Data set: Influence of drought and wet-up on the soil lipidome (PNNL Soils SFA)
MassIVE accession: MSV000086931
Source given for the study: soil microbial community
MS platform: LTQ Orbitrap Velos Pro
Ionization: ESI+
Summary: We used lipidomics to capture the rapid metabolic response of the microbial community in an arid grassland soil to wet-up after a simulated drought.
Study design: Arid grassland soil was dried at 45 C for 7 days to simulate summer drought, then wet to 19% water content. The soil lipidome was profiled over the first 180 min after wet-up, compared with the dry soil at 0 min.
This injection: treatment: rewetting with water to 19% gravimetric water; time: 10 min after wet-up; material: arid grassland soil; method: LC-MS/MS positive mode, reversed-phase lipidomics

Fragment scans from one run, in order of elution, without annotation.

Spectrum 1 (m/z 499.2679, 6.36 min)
123.0368 (5), 147.0187 (22), 153.0206 (20), 165.0836 (1), 171.0473 (11), 249.1260 (1), 279.1632 (2), 287.1671 (1), 299.1100 (17), 317.1565 (21), 335.1360 (89), 481.2510 (100), 482.2430 (1)

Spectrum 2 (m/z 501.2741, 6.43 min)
111.0802 (2), 123.0799 (10), 124.0834 (5), 147.0800 (100), 148.0833 (67), 149.0864 (15), 153.0905 (7), 154.0936 (4), 166.0938 (2), 171.1007 (2), 263.1272 (3), 273.1112 (2), 465.2945 (2), 483.3077 (2)

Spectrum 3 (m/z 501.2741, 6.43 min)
147.0282 (8), 148.0679 (5), 153.0521 (7), 154.0346 (5), 301.1259 (5), 318.1847 (4), 319.1708 (6), 335.1440 (7), 336.1720 (20), 337.1810 (27), 447.3114 (4), 455.3038 (7), 465.2775 (13), 483.2602 (100)

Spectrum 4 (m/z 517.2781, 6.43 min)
377.2296 (24), 381.2554 (6), 393.1935 (13), 429.2485 (7), 431.3025 (6), 447.2373 (5), 449.2661 (50), 461.2550 (100), 463.3587 (5), 471.4573 (5), 481.3042 (17), 498.6717 (8), 499.3544 (90), 500.4568 (9)

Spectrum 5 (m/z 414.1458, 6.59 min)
289.0664 (14), 290.0277 (9), 339.1826 (10), 343.1884 (9), 345.2101 (9), 346.1844 (10), 357.1912 (19), 358.0821 (47), 368.2403 (7), 369.2803 (7), 370.3956 (6), 395.2344 (100), 396.2402 (81), 397.2791 (14)

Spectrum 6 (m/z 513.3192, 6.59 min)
135.1165 (43), 147.0800 (82), 251.0906 (100), 277.1423 (51), 287.1271 (30), 305.1370 (43), 355.1893 (34), 359.1840 (31), 393.2411 (48), 411.2520 (40), 427.2461 (34), 459.2893 (34), 477.2992 (80), 495.3101 (82)

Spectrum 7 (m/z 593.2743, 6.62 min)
457.2461 (13), 491.2188 (7), 507.2396 (7), 509.3231 (9), 524.4511 (6), 525.3145 (29), 533.3649 (13), 534.3444 (6), 537.2346 (6), 547.4388 (5), 557.4665 (13), 574.4997 (14), 575.4116 (100), 576.4349 (17)

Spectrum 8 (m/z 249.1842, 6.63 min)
109.1148 (8), 147.1109 (8), 151.0970 (7), 165.0638 (4), 187.1235 (7), 189.2112 (10), 193.0245 (11), 203.1325 (5), 205.1807 (7), 207.1328 (6), 208.0276 (5), 213.1066 (10), 221.1646 (6), 231.2021 (100)

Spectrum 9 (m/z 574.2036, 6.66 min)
291.2054 (7), 447.3541 (7), 501.3983 (13), 505.3708 (7), 514.5068 (7), 515.3790 (100), 516.3687 (61), 517.3315 (10), 529.4219 (10), 538.4221 (8), 546.3406 (11), 555.3878 (63), 556.4113 (47), 557.3631 (8)

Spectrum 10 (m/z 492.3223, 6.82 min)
407.1495 (2), 418.2343 (3), 420.3219 (4), 424.2711 (3), 435.4678 (3), 436.2488 (11), 447.3301 (3), 456.3633 (5), 457.2764 (6), 460.2994 (3), 464.4872 (3), 474.3089 (55), 475.2966 (100), 483.9363 (21)

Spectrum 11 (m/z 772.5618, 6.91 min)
245.1349 (3), 263.1635 (6), 280.1855 (7), 281.1892 (6), 298.1815 (100), 419.2362 (3), 475.2897 (15), 704.4836 (3), 714.3011 (2), 736.3546 (4), 737.4854 (2), 753.6782 (9), 754.5416 (62), 755.4594 (3)

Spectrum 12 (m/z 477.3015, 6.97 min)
307.1071 (7), 308.1123 (18), 309.1133 (16), 341.1709 (6), 363.1714 (11), 364.1740 (66), 365.1768 (100), 393.2395 (4), 409.2348 (5), 420.2352 (10), 421.2391 (34), 449.3037 (2), 459.2874 (9), 477.3002 (71)

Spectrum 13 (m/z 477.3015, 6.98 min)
363.2435 (1), 364.1817 (8), 365.1425 (10), 393.2350 (2), 409.3183 (3), 419.5164 (5), 420.2562 (30), 421.1924 (100), 421.8096 (3), 441.2722 (2), 449.3230 (2), 458.4082 (2), 459.2932 (15), 460.1822 (1)

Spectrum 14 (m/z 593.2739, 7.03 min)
491.3308 (4), 507.2272 (4), 509.2711 (5), 524.3129 (4), 525.3682 (16), 533.2666 (100), 534.2768 (24), 537.3037 (6), 547.4603 (4), 557.2950 (7), 565.4436 (4), 574.5411 (13), 575.3825 (64), 576.3649 (7)

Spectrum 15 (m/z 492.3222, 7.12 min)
409.2589 (4), 429.3668 (2), 435.4951 (4), 436.2597 (9), 437.1925 (3), 446.4214 (3), 447.3054 (5), 456.3114 (4), 457.3379 (9), 464.3185 (4), 474.3225 (59), 475.2575 (100), 476.0942 (5), 483.9541 (3)

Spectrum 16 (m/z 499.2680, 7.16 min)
123.1074 (2), 147.0110 (13), 153.0029 (10), 170.9945 (5), 279.0710 (1), 299.1059 (8), 317.1101 (12), 335.1404 (100), 427.3112 (1), 431.2284 (4), 443.2164 (2), 463.2481 (4), 481.2130 (86), 481.8367 (2)

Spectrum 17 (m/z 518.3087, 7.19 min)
267.2817 (6), 336.3608 (5), 353.2440 (11), 354.1971 (16), 365.2300 (7), 433.2393 (6), 450.2587 (8), 460.2834 (6), 462.2816 (12), 482.3673 (9), 483.2897 (13), 490.4258 (5), 500.2669 (93), 501.2538 (100)

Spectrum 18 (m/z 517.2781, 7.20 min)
335.1567 (5), 353.1226 (28), 393.1909 (5), 415.2467 (4), 429.2787 (4), 431.2596 (6), 433.2362 (3), 449.2321 (10), 459.3332 (4), 461.2024 (23), 471.3830 (4), 481.3362 (12), 499.2886 (100), 500.3144 (14)

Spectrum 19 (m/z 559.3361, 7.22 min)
355.1320 (5), 474.2694 (5), 475.3266 (5), 489.3492 (4), 491.3448 (13), 495.3412 (5), 501.3970 (7), 502.5302 (10), 503.3895 (10), 523.4753 (17), 540.3389 (14), 541.3288 (100), 542.3432 (10), 550.3194 (9)

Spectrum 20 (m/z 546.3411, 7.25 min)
171.0815 (2), 189.0844 (4), 335.1907 (6), 337.2334 (4), 353.1747 (72), 483.2856 (67), 499.3188 (3), 500.0227 (2), 501.2638 (100), 527.4575 (2), 528.4285 (6), 529.3980 (12), 546.3459 (2)

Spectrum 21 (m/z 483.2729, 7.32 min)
133.0078 (11), 147.0140 (10), 153.0359 (17), 171.0126 (20), 255.1872 (4), 299.1292 (4), 301.1265 (8), 317.1550 (8), 319.1553 (5), 335.1249 (100), 415.2527 (2), 427.3702 (2), 447.2945 (3), 465.2947 (20)

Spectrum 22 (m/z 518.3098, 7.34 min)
147.0801 (100), 148.0827 (31), 157.0098 (29), 161.8683 (27), 244.9375 (32), 466.1891 (36), 481.1201 (32)

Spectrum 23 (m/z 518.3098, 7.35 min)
353.2349 (17), 394.2587 (2), 430.3882 (4), 433.3190 (5), 450.3766 (4), 458.4921 (3), 460.4925 (2), 462.2926 (4), 482.4987 (3), 483.3011 (33), 498.3859 (3), 499.8177 (16), 500.7510 (72), 501.3988 (100)

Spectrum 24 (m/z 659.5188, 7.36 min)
299.1251 (4), 481.3271 (10), 495.3518 (21), 557.4111 (4), 575.3119 (5), 591.4432 (12), 599.4277 (4), 601.2545 (17), 603.3695 (8), 613.5269 (5), 615.4458 (4), 623.4637 (10), 641.4203 (100), 642.5549 (36)

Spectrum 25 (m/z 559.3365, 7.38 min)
272.3188 (7), 274.2585 (4), 355.1425 (5), 457.3427 (7), 473.2484 (4), 487.4363 (5), 491.3733 (9), 501.3670 (13), 502.2871 (6), 503.4103 (8), 523.4030 (17), 540.4902 (29), 541.3896 (100), 542.4786 (11)

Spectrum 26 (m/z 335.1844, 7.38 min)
83.0816 (5), 99.1084 (22), 109.0993 (7), 111.0892 (28), 123.0950 (7), 135.0804 (6), 147.0457 (100), 153.0453 (85), 165.1036 (14), 171.0291 (98), 245.2088 (5), 279.1450 (6), 299.2156 (10), 317.1278 (62)

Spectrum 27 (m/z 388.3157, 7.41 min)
262.2748 (6), 267.3003 (6), 272.2348 (10), 273.1671 (4), 284.9150 (4), 286.0861 (4), 290.2347 (100), 300.2649 (5), 320.1191 (6), 332.1975 (5), 342.2115 (5), 356.3773 (4), 370.2433 (82), 371.2567 (24)

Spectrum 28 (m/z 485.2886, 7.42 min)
105.0908 (7), 123.0308 (7), 133.0422 (100), 147.0381 (17), 153.1241 (10), 169.0282 (18), 187.0417 (11), 333.1588 (20), 335.1591 (21), 351.1587 (48), 429.3366 (8), 449.2766 (9), 466.4908 (17), 467.3508 (87)

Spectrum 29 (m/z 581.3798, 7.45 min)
373.1951 (8), 383.2554 (7), 441.2838 (23), 445.2754 (12), 457.3173 (12), 479.3369 (9), 495.3583 (16), 512.5157 (8), 513.3632 (100), 525.3367 (10), 545.3085 (10), 562.5455 (10), 563.3925 (73), 581.3723 (8)

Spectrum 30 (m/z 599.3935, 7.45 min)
407.2425 (6), 445.3465 (7), 457.2672 (6), 463.2654 (14), 475.2825 (18), 495.3322 (11), 497.3574 (10), 513.3557 (18), 515.3979 (6), 531.3052 (70), 539.2707 (9), 563.3884 (12), 581.3905 (82), 582.4055 (100)

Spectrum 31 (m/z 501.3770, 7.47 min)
335.2641 (2), 353.2727 (24), 371.2688 (4), 409.3031 (90), 427.3090 (45), 433.2970 (2), 445.2449 (2), 465.3336 (2), 483.3385 (100), 484.1735 (2)

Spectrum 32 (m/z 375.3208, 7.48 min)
107.1418 (19), 109.1149 (18), 125.0168 (47), 134.9738 (32), 142.0547 (70), 154.9690 (63), 170.0506 (35), 172.0700 (72), 188.1158 (46), 273.0854 (16), 291.0930 (25), 319.1160 (29), 357.1806 (100), 358.1625 (100)

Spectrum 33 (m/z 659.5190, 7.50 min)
459.2872 (11), 460.4182 (13), 481.2994 (9), 495.3214 (16), 575.3779 (6), 583.4424 (5), 591.4358 (12), 599.5259 (5), 601.0911 (15), 603.3542 (9), 613.5341 (9), 623.6168 (13), 641.4736 (100), 642.5126 (45)

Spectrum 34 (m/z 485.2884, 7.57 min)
133.0451 (100), 138.9817 (4), 147.0221 (12), 151.0876 (6), 169.0425 (18), 187.0948 (7), 243.1887 (4), 279.1713 (5), 303.1291 (7), 315.1351 (5), 333.1353 (22), 335.1547 (14), 351.1333 (57), 467.2367 (11)

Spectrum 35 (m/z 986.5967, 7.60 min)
696.5319 (10), 773.6483 (9), 900.4669 (11), 917.7488 (14), 918.5291 (24), 919.4951 (12), 928.6642 (11), 930.6069 (10), 950.7108 (18), 951.7205 (36), 954.7091 (16), 967.9040 (23), 968.6109 (100), 969.5862 (53)

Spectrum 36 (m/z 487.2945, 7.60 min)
133.0141 (100), 134.0178 (70), 135.0289 (15), 147.0704 (9), 169.0376 (12), 169.9933 (11), 334.2541 (14), 335.1321 (18), 336.1726 (10), 351.1233 (10), 352.1992 (26), 353.2382 (26), 468.3885 (20), 469.3502 (41)

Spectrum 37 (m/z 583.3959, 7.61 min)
357.2336 (7), 375.2439 (6), 391.2135 (7), 429.2755 (7), 441.3183 (8), 447.3127 (12), 459.2114 (20), 497.3568 (37), 514.5308 (11), 515.3638 (100), 523.2570 (12), 547.4310 (9), 564.5755 (9), 565.4042 (61)

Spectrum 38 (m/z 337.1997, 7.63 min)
99.1134 (3), 109.1337 (2), 111.0140 (6), 129.1369 (3), 133.0287 (100), 141.0803 (3), 149.0423 (61), 153.0467 (14), 171.0554 (49), 189.0822 (95), 217.0964 (3), 283.0517 (2), 301.1344 (6), 319.1950 (23)

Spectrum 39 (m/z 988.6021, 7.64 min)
130.0016 (80), 155.8187 (88), 165.0894 (97), 221.0703 (83), 225.7755 (86), 301.0415 (85), 353.6613 (89), 367.9271 (81), 404.0143 (86), 461.3409 (86), 553.8953 (100), 690.1246 (81), 855.9258 (91), 856.4967 (90)

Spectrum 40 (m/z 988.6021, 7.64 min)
504.4366 (8), 746.6144 (8), 905.5421 (8), 919.6350 (8), 920.6984 (18), 921.6801 (8), 931.0052 (9), 944.7220 (9), 952.0806 (7), 952.7890 (13), 953.7900 (11), 956.7146 (8), 970.6076 (100), 971.6841 (43)

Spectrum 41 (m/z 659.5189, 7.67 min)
172.0284 (16), 188.0229 (7), 439.1769 (5), 459.2036 (13), 460.3533 (14), 495.2649 (10), 575.3004 (6), 591.3489 (12), 601.3484 (9), 610.4460 (6), 623.4160 (11), 627.2321 (6), 641.3700 (100), 642.4243 (23)

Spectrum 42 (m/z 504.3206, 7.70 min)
133.1006 (99), 208.0851 (100), 217.1580 (95), 227.0588 (29), 236.1485 (44), 252.2536 (22), 262.1206 (43), 271.7251 (24), 282.1299 (56), 344.9855 (20), 356.1685 (24), 368.0040 (20), 445.2689 (38), 487.1983 (22)

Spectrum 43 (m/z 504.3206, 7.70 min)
274.2693 (2), 290.3045 (2), 355.9866 (7), 363.3728 (2), 387.2407 (2), 430.2446 (100), 445.3243 (2), 454.3795 (20), 468.5083 (2), 469.3264 (3), 472.4940 (3), 486.3245 (23), 487.3087 (37), 496.0577 (2)

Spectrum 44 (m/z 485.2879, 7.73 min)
133.0186 (100), 147.0047 (10), 151.0051 (4), 169.0777 (16), 186.9995 (7), 243.1407 (5), 279.0035 (5), 285.1430 (5), 303.1161 (5), 315.1467 (4), 333.0775 (20), 335.0798 (10), 351.1098 (49), 467.2833 (7)

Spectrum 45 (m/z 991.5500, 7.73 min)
126.9817 (3), 159.9778 (4), 180.0216 (4), 200.0944 (4), 224.8486 (4), 226.1192 (4), 330.1710 (3), 351.4140 (3), 507.2696 (100), 510.9439 (4), 657.5689 (4), 672.0059 (4), 704.6301 (4), 812.7184 (3)

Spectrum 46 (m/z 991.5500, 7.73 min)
507.2889 (100), 508.3589 (1), 843.6729 (2), 955.6368 (1), 972.8951 (2), 973.6879 (5), 974.6514 (1)

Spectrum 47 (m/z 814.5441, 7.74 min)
444.4857 (21), 488.4177 (18), 532.4735 (17), 576.5550 (25), 620.6301 (25), 664.5131 (24), 665.5277 (6), 708.6795 (7), 746.1884 (17), 770.6380 (9), 778.5880 (13), 779.4772 (6), 796.5584 (100), 797.5955 (10)

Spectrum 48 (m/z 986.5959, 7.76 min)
465.3538 (17), 485.2849 (29), 572.3911 (34), 584.4717 (14), 782.5367 (29), 834.5989 (13), 856.5433 (13), 900.6910 (14), 918.4985 (26), 928.6718 (25), 929.6264 (14), 950.8026 (21), 968.8048 (100), 969.6648 (96)

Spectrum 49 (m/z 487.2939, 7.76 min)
133.0352 (100), 134.0481 (61), 135.1080 (12), 169.1041 (13), 170.1253 (10), 334.1531 (11), 335.2520 (14), 336.2565 (9), 337.2043 (12), 351.2751 (8), 352.1800 (26), 353.2009 (48), 468.4141 (12), 469.4449 (24)

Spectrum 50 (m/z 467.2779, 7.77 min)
133.0212 (100), 147.0308 (9), 153.0692 (2), 171.0576 (2), 213.0645 (7), 231.0638 (5), 279.1310 (5), 281.1108 (3), 285.1457 (4), 303.2274 (6), 317.1777 (2), 319.1774 (17), 333.1520 (17), 449.3160 (20)

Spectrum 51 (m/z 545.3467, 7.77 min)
341.2141 (5), 421.2053 (7), 443.2877 (8), 459.3593 (5), 461.3489 (9), 477.3791 (15), 485.5361 (5), 486.4502 (13), 487.4347 (11), 488.3928 (21), 489.3232 (26), 509.3992 (14), 526.5683 (18), 527.4380 (100)

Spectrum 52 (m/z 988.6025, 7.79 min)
504.3008 (8), 745.6392 (14), 746.7331 (13), 919.5821 (13), 920.6240 (28), 927.5362 (9), 929.4766 (8), 930.6288 (11), 951.9963 (10), 952.7532 (15), 953.8107 (13), 956.7504 (22), 970.6175 (100), 971.5948 (27)

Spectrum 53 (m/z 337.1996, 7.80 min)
85.0969 (3), 99.0955 (4), 126.9191 (3), 129.0320 (3), 133.0912 (98), 149.0360 (63), 153.1075 (14), 171.0496 (53), 189.0300 (100), 199.1188 (4), 201.1241 (4), 217.0697 (3), 301.1993 (3), 319.2106 (19)

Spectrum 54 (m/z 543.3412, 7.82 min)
290.2188 (2), 314.2794 (2), 441.3870 (3), 468.4319 (7), 469.4055 (3), 470.4709 (2), 475.2632 (3), 483.4787 (3), 485.3284 (4), 486.3406 (100), 487.3281 (44), 507.4927 (4), 525.3705 (18), 527.0136 (2)

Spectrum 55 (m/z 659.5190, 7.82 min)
172.1564 (6), 481.3740 (7), 495.2822 (7), 575.3463 (6), 591.3821 (17), 601.2336 (8), 603.3901 (6), 615.3456 (7), 623.5012 (20), 624.4637 (6), 627.4481 (6), 641.4510 (100), 642.5771 (87), 659.5149 (38)

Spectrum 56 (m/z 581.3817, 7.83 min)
217.0657 (6), 251.0803 (7), 389.2147 (6), 441.2814 (21), 445.2381 (10), 457.2953 (11), 479.3356 (9), 495.3564 (14), 509.3643 (6), 512.6630 (10), 513.3364 (100), 525.3110 (8), 562.6360 (7), 563.4238 (39)

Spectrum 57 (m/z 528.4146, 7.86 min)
149.0588 (5), 150.0542 (4), 195.0645 (54), 196.0763 (48), 197.0867 (19), 281.1403 (59), 282.1523 (100), 283.1245 (58), 358.2171 (5), 359.2192 (10), 360.2091 (14), 480.4579 (13), 484.4778 (5), 510.4021 (13)

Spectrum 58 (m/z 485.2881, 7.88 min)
133.0384 (100), 139.1056 (4), 147.0189 (10), 151.1010 (4), 169.0287 (15), 187.0539 (6), 243.1959 (5), 279.0931 (5), 285.1285 (6), 303.1454 (7), 333.1637 (18), 335.1890 (10), 351.1590 (55), 467.3447 (9)

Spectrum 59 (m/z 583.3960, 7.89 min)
307.1313 (12), 363.1849 (14), 375.1889 (8), 431.2849 (10), 441.2561 (8), 447.2705 (9), 459.3072 (18), 497.3491 (22), 514.3923 (10), 515.3524 (100), 523.2686 (8), 547.3583 (10), 564.5512 (7), 565.3909 (55)

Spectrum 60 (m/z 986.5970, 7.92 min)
474.4683 (7), 475.3739 (7), 917.2228 (8), 918.5832 (12), 926.3075 (9), 928.6210 (10), 942.6160 (9), 943.7527 (11), 950.5055 (14), 951.7581 (25), 954.6633 (11), 968.1264 (43), 968.7372 (100), 969.7140 (51)
